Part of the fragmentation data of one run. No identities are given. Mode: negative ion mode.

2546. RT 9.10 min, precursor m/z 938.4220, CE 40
78.9575 / 539 | 139.8914 / 100 | 156.8936 / 331 | 236.8606 / 505 | 283.2617 / 88 | 338.7554 / 75 | 423.1540 / 106 | 443.1282 / 103 | 445.3351 / 84 | 602.1890 / 129 | 906.4307 / 999

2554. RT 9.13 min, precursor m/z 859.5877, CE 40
115.9194 / 999 | 116.9266 / 29 | 158.9744 / 275 | 258.1841 / 32 | 259.7963 / 29 | 502.1494 / 35 | 577.5553 / 30 | 628.2705 / 30 | 634.5003 / 28 | 683.9875 / 30 | 793.3789 / 32 | 802.0243 / 32

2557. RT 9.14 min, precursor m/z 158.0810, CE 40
58.0283 / 286 | 98.0599 / 44 | 99.9242 / 37 | 112.0753 / 24 | 113.9249 / 22 | 114.0911 / 91 | 115.9194 / 999 | 116.0704 / 317 | 116.9271 / 32 | 140.0706 / 71 | 141.8890 / 40 | 158.0815 / 124

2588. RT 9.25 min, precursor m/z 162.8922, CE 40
68.9941 / 11 | 79.9556 / 5 | 92.9942 / 86 | 94.9924 / 8 | 98.9644 / 6 | 116.9196 / 25 | 118.9914 / 18 | 119.0118 / 7 | 134.8706 / 5 | 142.9921 / 38 | 145.8895 / 56 | 162.8925 / 999

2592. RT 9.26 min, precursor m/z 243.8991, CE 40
61.9868 / 888 | 99.9242 / 156 | 100.9245 / 82 | 115.9194 / 200 | 119.9228 / 21 | 158.8918 / 62 | 158.9742 / 30 | 159.8929 / 999 | 161.8926 / 23 | 197.9060 / 186 | 199.8510 / 29 | 200.8505 / 209 | 243.8994 / 154

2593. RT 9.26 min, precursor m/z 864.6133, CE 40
64.0778 / 137 | 78.9576 / 402 | 195.9038 / 163 | 231.2728 / 143 | 275.8849 / 160 | 283.2431 / 257 | 327.2337 / 913 | 482.7245 / 166 | 487.3106 / 169 | 494.3596 / 190 | 804.5927 / 999

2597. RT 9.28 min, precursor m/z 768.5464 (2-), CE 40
115.7599 / 23 | 132.8525 / 22 | 140.0108 / 73 | 164.3334 / 25 | 196.0374 / 56 | 259.2063 / 26 | 259.2439 / 48 | 260.2473 / 50 | 283.2642 / 382 | 284.2681 / 377 | 285.2698 / 159 | 303.2324 / 540 | 304.2362 / 758 | 305.2390 / 274 | 307.2647 / 46 | 481.3138 / 52 | 482.3185 / 57 | 585.5265 / 34 | 717.2699 / 29 | 768.5477 / 999 | 1076.0774 / 30 | 1104.6168 / 26

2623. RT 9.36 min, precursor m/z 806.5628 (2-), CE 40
155.4337 / 88 | 184.2598 / 79 | 218.0467 / 83 | 226.1209 / 89 | 254.3349 / 87 | 255.2319 / 167 | 256.2350 / 114 | 281.2483 / 185 | 282.2516 / 144 | 283.2426 / 78 | 297.0253 / 85 | 297.2798 / 344 | 298.2817 / 480 | 327.2325 / 348 | 328.2375 / 430 | 329.2401 / 186 | 496.3352 / 109 | 746.5665 / 339 | 806.5638 / 999 | 1009.5152 / 107 | 1141.4103 / 106

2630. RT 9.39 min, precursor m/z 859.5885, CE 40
99.9243 / 22 | 115.9194 / 999 | 116.9270 / 25 | 158.9746 / 255 | 620.9660 / 22

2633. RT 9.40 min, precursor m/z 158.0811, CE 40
58.0283 / 284 | 98.0595 / 49 | 99.9244 / 34 | 100.9323 / 21 | 112.0754 / 23 | 114.0910 / 84 | 115.9194 / 999 | 116.0704 / 345 | 116.9271 / 35 | 140.0705 / 85 | 141.8890 / 43 | 158.0811 / 132

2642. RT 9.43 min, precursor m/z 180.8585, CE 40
59.8934 / 11 | 66.9975 / 11 | 68.9942 / 19 | 79.9558 / 17 | 92.9924 / 36 | 121.0648 / 12 | 132.9894 / 24 | 136.9822 / 48 | 140.9950 / 21 | 160.9843 / 16 | 161.0025 / 22 | 163.8867 / 98 | 164.8949 / 61 | 180.8583 / 999

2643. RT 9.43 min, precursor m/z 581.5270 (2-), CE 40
103.8840 / 825 | 110.5170 / 849 | 129.0528 / 804 | 211.1497 / 859 | 233.0443 / 799 | 314.5346 / 821 | 330.6770 / 795 | 535.5229 / 999

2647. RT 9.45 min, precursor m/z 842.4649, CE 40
78.9575 / 999 | 99.9242 / 264 | 115.9194 / 233 | 141.8589 / 66 | 141.9587 / 184 | 152.9948 / 156 | 179.8909 / 270 | 196.8938 / 325 | 202.8463 / 64 | 279.2333 / 264 | 283.2637 / 340 | 329.8240 / 72 | 740.9700 / 83 | 782.4263 / 312 | 842.4680 / 907

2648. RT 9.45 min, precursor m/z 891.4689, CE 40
78.9575 / 999 | 119.9835 / 60 | 125.0951 / 59 | 140.0109 / 60 | 194.9558 / 67 | 196.0371 / 143 | 241.8111 / 55 | 252.9585 / 73 | 270.9670 / 66 | 313.3229 / 66 | 453.6559 / 60 | 539.2460 / 153 | 579.2025 / 127 | 583.2339 / 271 | 799.4585 / 153

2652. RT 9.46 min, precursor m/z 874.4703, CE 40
61.9870 / 104 | 78.9575 / 999 | 99.9245 / 318 | 114.9477 / 76 | 115.9194 / 179 | 134.0620 / 50 | 141.9593 / 112 | 142.8757 / 62 | 179.8911 / 294 | 180.8997 / 140 | 196.8941 / 424 | 267.2706 / 182 | 403.2656 / 160 | 512.1913 / 56 | 530.2368 / 264 | 544.8063 / 60 | 648.7289 / 59 | 814.4278 / 128 | 856.4655 / 139 | 874.4697 / 293

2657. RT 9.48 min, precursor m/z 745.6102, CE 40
78.9575 / 205 | 84.9890 / 61 | 140.0102 / 102 | 160.9103 / 58 | 230.7807 / 59 | 279.2328 / 649 | 280.2365 / 999 | 281.2392 / 692 | 282.2414 / 160 | 283.2650 / 217 | 284.2688 / 424 | 285.2715 / 255 | 659.4537 / 69 | 693.8922 / 69 | 699.6058 / 163

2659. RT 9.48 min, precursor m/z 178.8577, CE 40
92.9942 / 36 | 110.0619 / 10 | 111.0041 / 15 | 130.9919 / 21 | 138.9983 / 16 | 150.9527 / 9 | 159.0049 / 17 | 161.8847 / 155 | 162.8926 / 79 | 178.8577 / 999

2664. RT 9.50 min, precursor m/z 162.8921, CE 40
87.0046 / 7 | 91.0172 / 7 | 92.9943 / 80 | 93.0331 / 9 | 100.1347 / 7 | 116.9192 / 37 | 117.8494 / 7 | 142.9919 / 35 | 143.0103 / 7 | 145.8897 / 58 | 162.8925 / 999

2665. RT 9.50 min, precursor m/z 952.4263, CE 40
78.9575 / 874 | 146.8975 / 170 | 161.8919 / 75 | 162.8923 / 355 | 171.8936 / 67 | 226.9869 / 101 | 241.8615 / 96 | 242.8604 / 579 | 257.8471 / 170 | 267.2699 / 82 | 376.0455 / 68 | 470.4294 / 71 | 592.1939 / 235 | 920.4365 / 999

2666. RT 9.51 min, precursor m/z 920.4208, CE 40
69.0134 / 106 | 78.9576 / 773 | 162.8922 / 505 | 176.9034 / 115 | 242.8595 / 702 | 258.0056 / 117 | 283.2657 / 176 | 555.9466 / 122 | 808.3502 / 141 | 888.4316 / 999

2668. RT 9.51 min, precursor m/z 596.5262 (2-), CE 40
96.5116 / 75 | 129.9797 / 74 | 151.0922 / 81 | 181.8609 / 83 | 251.2388 / 172 | 268.2642 / 124 | 276.4727 / 81 | 294.2787 / 360 | 433.4677 / 74 | 538.2440 / 79 | 550.5215 / 999 | 569.1968 / 76 | 752.9201 / 86 | 1106.5156 / 90

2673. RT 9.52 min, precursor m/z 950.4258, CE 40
78.9574 / 694 | 144.8964 / 65 | 159.8929 / 190 | 160.8914 / 310 | 169.8914 / 55 | 223.8562 / 69 | 239.8597 / 260 | 240.8597 / 476 | 255.8472 / 84 | 267.2711 / 72 | 284.8130 / 51 | 325.2971 / 55 | 471.1196 / 68 | 476.9317 / 50 | 485.2787 / 54 | 547.1542 / 60 | 590.1953 / 145 | 918.4352 / 999

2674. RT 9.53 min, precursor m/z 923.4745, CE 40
78.9575 / 999 | 83.8755 / 67 | 89.9797 / 64 | 140.0116 / 91 | 155.9019 / 111 | 164.8944 / 83 | 244.8640 / 98 | 285.7454 / 64 | 340.1935 / 75 | 367.7043 / 75 | 399.0260 / 72 | 464.3159 / 125 | 465.3179 / 118 | 521.2321 / 151 | 523.2458 / 130 | 539.2411 / 147 | 567.2379 / 309 | 640.8071 / 79 | 750.6037 / 81 | 831.4647 / 119 | 891.4266 / 165

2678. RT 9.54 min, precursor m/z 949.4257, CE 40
78.9576 / 633 | 104.8703 / 53 | 143.8978 / 95 | 158.8921 / 92 | 159.8931 / 325 | 174.8795 / 67 | 222.8575 / 51 | 223.9642 / 72 | 238.8605 / 118 | 239.8609 / 428 | 254.8472 / 119 | 264.8922 / 72 | 267.2681 / 62 | 401.0364 / 60 | 499.1519 / 62 | 589.1981 / 155 | 610.2729 / 68 | 917.4377 / 999

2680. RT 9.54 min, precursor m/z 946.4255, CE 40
78.9574 / 560 | 121.9996 / 77 | 140.8989 / 88 | 156.8941 / 390 | 171.8814 / 89 | 219.8597 / 105 | 236.8618 / 429 | 251.8490 / 157 | 304.7846 / 66 | 434.7498 / 72 | 586.1959 / 226 | 914.4364 / 999

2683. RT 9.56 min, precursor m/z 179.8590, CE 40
62.7767 / 16 | 99.1685 / 14 | 126.6278 / 15 | 144.5639 / 15 | 150.4496 / 19 | 179.8584 / 999

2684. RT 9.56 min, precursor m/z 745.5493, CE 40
78.9573 / 245 | 147.0235 / 86 | 179.9169 / 86 | 279.2321 / 564 | 280.2362 / 999 | 281.2401 / 681 | 282.2424 / 154 | 283.2635 / 181 | 284.2677 / 360 | 285.2709 / 276 | 286.2755 / 148 | 328.1556 / 82 | 699.5995 / 318 | 745.5547 / 425

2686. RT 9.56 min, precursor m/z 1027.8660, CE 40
77.8728 / 685 | 87.4004 / 759 | 108.4317 / 686 | 109.3258 / 758 | 109.6672 / 761 | 174.5609 / 928 | 699.6017 / 999

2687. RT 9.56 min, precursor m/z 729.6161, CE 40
50.9532 / 870 | 55.1419 / 802 | 57.4492 / 714 | 67.3714 / 857 | 106.2402 / 857 | 163.6682 / 999 | 182.5168 / 922

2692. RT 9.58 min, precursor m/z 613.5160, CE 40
54.5461 / 26 | 61.9868 / 999 | 246.2224 / 24 | 452.9978 / 25

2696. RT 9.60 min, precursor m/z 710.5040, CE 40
80.0044 / 62 | 97.1042 / 62 | 115.9193 / 999 | 158.9745 / 226 | 247.8443 / 79 | 283.0804 / 77 | 340.7832 / 75 | 422.0105 / 72 | 538.5034 / 64 | 597.1417 / 72 | 639.6394 / 73 | 685.7623 / 75

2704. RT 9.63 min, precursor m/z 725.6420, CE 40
86.0178 / 206 | 159.8929 / 999 | 207.7694 / 208 | 291.3390 / 236 | 299.0812 / 215 | 585.0107 / 227 | 693.4106 / 490

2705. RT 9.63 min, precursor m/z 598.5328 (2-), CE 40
151.4609 / 70 | 252.2419 / 80 | 257.0390 / 71 | 280.6920 / 61 | 294.2823 / 61 | 295.2827 / 148 | 296.2876 / 92 | 349.8428 / 68 | 522.9717 / 78 | 552.5269 / 999 | 1119.8441 / 75

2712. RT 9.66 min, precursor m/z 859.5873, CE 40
99.9245 / 23 | 115.9194 / 999 | 158.9744 / 238 | 799.6080 / 24

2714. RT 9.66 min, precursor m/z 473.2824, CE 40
52.0108 / 23 | 110.9075 / 26 | 205.1590 / 207 | 357.3220 / 28 | 457.2526 / 150 | 473.2826 / 999

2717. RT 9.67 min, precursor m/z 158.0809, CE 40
58.0283 / 185 | 98.0598 / 35 | 99.9242 / 26 | 100.9323 / 20 | 114.0911 / 70 | 115.9193 / 999 | 116.0703 / 212 | 116.9271 / 33 | 140.0705 / 44 | 141.8892 / 23 | 158.0813 / 102

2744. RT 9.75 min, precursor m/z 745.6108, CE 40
280.2341 / 680 | 319.7391 / 572 | 396.1775 / 578 | 425.6998 / 662 | 693.5983 / 701 | 699.5944 / 999 | 721.1397 / 691

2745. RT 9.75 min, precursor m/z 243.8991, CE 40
61.9868 / 893 | 99.9243 / 130 | 100.9245 / 72 | 115.9195 / 185 | 158.8922 / 49 | 158.9741 / 36 | 159.8929 / 999 | 161.8931 / 36 | 197.9058 / 166 | 199.8506 / 29 | 200.0904 / 23 | 200.8508 / 177 | 243.8995 / 163

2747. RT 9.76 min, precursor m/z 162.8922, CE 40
68.9942 / 14 | 91.0177 / 8 | 92.9942 / 76 | 116.9196 / 26 | 118.9915 / 18 | 119.0489 / 6 | 135.0445 / 6 | 142.9915 / 40 | 145.8895 / 65 | 162.8925 / 999

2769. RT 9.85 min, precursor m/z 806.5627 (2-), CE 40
112.6797 / 78 | 115.0158 / 75 | 143.6449 / 87 | 282.2518 / 161 | 283.2404 / 95 | 284.2451 / 146 | 297.2792 / 372 | 298.2834 / 465 | 299.2851 / 159 | 327.2332 / 377 | 328.2371 / 351 | 329.2401 / 285 | 449.7972 / 83 | 561.5029 / 100 | 622.1915 / 86 | 746.5690 / 262 | 800.2720 / 93 | 806.5621 / 999

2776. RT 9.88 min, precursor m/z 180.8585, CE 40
68.9941 / 58 | 79.9559 / 48 | 92.9922 / 109 | 94.9924 / 22 | 103.9971 / 19 | 104.9937 / 19 | 115.9196 / 26 | 132.9896 / 58 | 136.9823 / 112 | 140.9949 / 23 | 161.0016 / 42 | 163.8870 / 214 | 164.8944 / 106 | 180.8583 / 999

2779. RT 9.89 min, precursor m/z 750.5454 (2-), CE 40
105.9079 / 47 | 140.0109 / 91 | 146.8808 / 50 | 168.0415 / 55 | 196.0378 / 101 | 220.3048 / 45 | 221.3125 / 46 | 232.9230 / 43 | 297.6434 / 46 | 303.2325 / 999 | 331.2640 / 268 | 460.0179 / 53 | 464.3174 / 101 | 750.5452 / 864 | 1212.9584 / 57

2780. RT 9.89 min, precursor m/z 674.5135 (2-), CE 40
227.2021 / 52 | 239.2386 / 28 | 255.2331 / 999 | 418.2753 / 31 | 436.2837 / 60 | 674.5148 / 334

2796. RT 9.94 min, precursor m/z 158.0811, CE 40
58.0283 / 261 | 98.0596 / 45 | 99.9244 / 35 | 114.0911 / 78 | 115.9194 / 999 | 116.0703 / 300 | 116.9275 / 44 | 140.0705 / 72 | 141.8890 / 55 | 158.0814 / 128

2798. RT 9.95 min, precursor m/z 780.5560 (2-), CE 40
140.0098 / 63 | 164.5863 / 53 | 180.1943 / 49 | 194.2053 / 46 | 196.0369 / 78 | 259.2441 / 94 | 297.2796 / 707 | 303.2326 / 999 | 458.0125 / 50 | 494.3241 / 110 | 678.3327 / 60 | 780.5569 / 818 | 1474.8564 / 74 | 1521.6715 / 62

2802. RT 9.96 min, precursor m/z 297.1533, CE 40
62.9624 / 14 | 68.9941 / 20 | 79.9554 / 21 | 99.9236 / 16 | 112.9840 / 13 | 116.9283 / 15 | 161.9033 / 11 | 170.0026 / 14 | 183.0113 / 502 | 184.0191 / 38 | 197.0265 / 52 | 216.0094 / 26 | 228.9894 / 26 | 256.9840 / 26 | 276.9867 / 11 | 297.1526 / 999

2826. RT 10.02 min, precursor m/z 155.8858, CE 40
58.0282 / 45 | 84.0440 / 60 | 139.8909 / 94 | 155.8860 / 999

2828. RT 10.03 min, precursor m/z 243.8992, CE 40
61.9868 / 999 | 99.9243 / 74 | 100.9244 / 34 | 115.9193 / 59 | 151.9125 / 27 | 158.8922 / 29 | 159.8929 / 396 | 197.9058 / 180 | 200.8507 / 88 | 243.8997 / 160

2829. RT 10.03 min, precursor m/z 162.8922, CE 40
68.9942 / 10 | 92.9943 / 76 | 94.9925 / 8 | 99.0038 / 5 | 116.9195 / 26 | 118.9912 / 19 | 119.0492 / 9 | 135.0436 / 6 | 142.9916 / 35 | 145.8897 / 65 | 162.8926 / 999

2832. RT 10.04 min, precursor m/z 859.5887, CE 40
99.9245 / 30 | 115.9194 / 999 | 116.9270 / 34 | 158.9743 / 220 | 254.2093 / 22 | 405.3915 / 22 | 746.3773 / 22

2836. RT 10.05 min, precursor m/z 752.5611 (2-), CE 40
118.8677 / 44 | 131.3099 / 44 | 140.0105 / 53 | 140.6473 / 41 | 144.4927 / 42 | 331.2650 / 999 | 420.2882 / 49 | 438.2990 / 136 | 752.5593 / 916 | 832.4471 / 48 | 1090.4762 / 50 | 1137.8741 / 48

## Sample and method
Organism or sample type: Mus musculus
Mass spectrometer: Thermo Q Exactive Plus Orbitrap
Method: negative ion mode, reversed phase C18
Genotype: Fgf21 floxed control (wild type)
Time: 8 weeks post-surgery
Material: heart
Treatment: transverse aortic constriction
Sample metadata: sample source: Heart
Title: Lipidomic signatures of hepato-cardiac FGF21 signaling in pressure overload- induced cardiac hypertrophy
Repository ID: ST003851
